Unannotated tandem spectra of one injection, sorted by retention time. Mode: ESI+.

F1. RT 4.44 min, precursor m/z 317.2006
      Ion m/z    norm. int.
===========================
     149.0740           100
     201.1457            34
     271.1915            29
     147.0927            26
     131.0615            25
     109.0734            24
     199.1307            22
     145.0775            22
     253.1792            21
     121.0747            21

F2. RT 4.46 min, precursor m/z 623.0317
      Ion m/z    norm. int.
===========================
     623.0322           100
     540.0035            81
     477.9856            32
     558.0142            26
     393.9644            20
     475.9893            19
     455.9851            16
     413.9714            12
     415.9664            11
     541.0065            11

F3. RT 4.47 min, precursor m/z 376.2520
      Ion m/z    norm. int.
===========================
     376.2524           100
     302.1753            34
     292.1904            31
     209.1120            20
     293.1745            15
     275.1625            13
     218.1130            10
     303.1792             6
     208.1275             4
     358.2453             3

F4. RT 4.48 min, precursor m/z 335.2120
      Ion m/z    norm. int.
===========================
     201.1459           100
     145.0780            33
     109.0745            23
     119.0596            23
     199.1294            21
     121.0752            20
     159.0950            20
     173.1116            12
     131.0609            12
     202.1496            12

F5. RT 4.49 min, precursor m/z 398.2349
      Ion m/z    norm. int.
===========================
     398.2355           100
     357.1949            44
     358.1960             6
     359.2055             2
     155.0618             2
     133.0775             2
     119.0603             2
     147.0598             1
     175.0942             1
     159.0950             1

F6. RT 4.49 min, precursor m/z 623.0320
      Ion m/z    norm. int.
===========================
     623.0314           100
     540.0042            86
     477.9857            31
     558.0154            25
     393.9647            21
     455.9837            17
     475.9908            17
     413.9715            13
     415.9664            12
     331.9453            10

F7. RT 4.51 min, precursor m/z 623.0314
      Ion m/z    norm. int.
===========================
     623.0309           100
     540.0039            79
     477.9856            30
     558.0150            26
     393.9643            17
     475.9899            16
     455.9820            15
     413.9720            11
     415.9663            10
     331.9453            10

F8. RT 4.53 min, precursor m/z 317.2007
      Ion m/z    norm. int.
===========================
     147.0573           100
     155.0638            86
     253.1811            76
     197.1148            68
     315.1850            60
     211.1311            57
     131.0614            56
     149.0734            54
     123.0910            48
     133.0763            47

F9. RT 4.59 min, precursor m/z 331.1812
      Ion m/z    norm. int.
===========================
     147.0577           100
     133.0766            76
     331.1816            72
     135.0560            64
     267.1616            62
     251.1644            59
     187.0926            57
     195.0979            55
     313.1672            52
     107.0575            48

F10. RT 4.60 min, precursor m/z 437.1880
      Ion m/z    norm. int.
===========================
     437.1867           100
     109.0741            16
     133.0758             9
     171.0960             7
     173.1103             7
     434.2502             7
     109.0381             6
     161.1114             6
     303.1135             6
     149.1092             5

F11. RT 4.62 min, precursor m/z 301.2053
      Ion m/z    norm. int.
===========================
     255.1967           100
     133.0768            40
     240.1726            29
     147.0942            28
     199.1301            28
     197.1144            24
     121.0754            23
     159.0952            22
     143.0615            22
     173.1125            20

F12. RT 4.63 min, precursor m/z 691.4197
      Ion m/z    norm. int.
===========================
     357.1955           100
     358.1989            20
     375.2079            20
     359.2087             6
     376.2107             5
     355.1779             4

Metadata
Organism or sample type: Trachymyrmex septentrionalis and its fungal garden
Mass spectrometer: impact HD
Extract: dichloromethane:methanol 2:1
Latitude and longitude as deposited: 34.59 N, 78.45 W
Material: fungus garden
Dataset: Trachymyrmex septentrionalis fungus gardens - NJ2017-NC2019
Keywords: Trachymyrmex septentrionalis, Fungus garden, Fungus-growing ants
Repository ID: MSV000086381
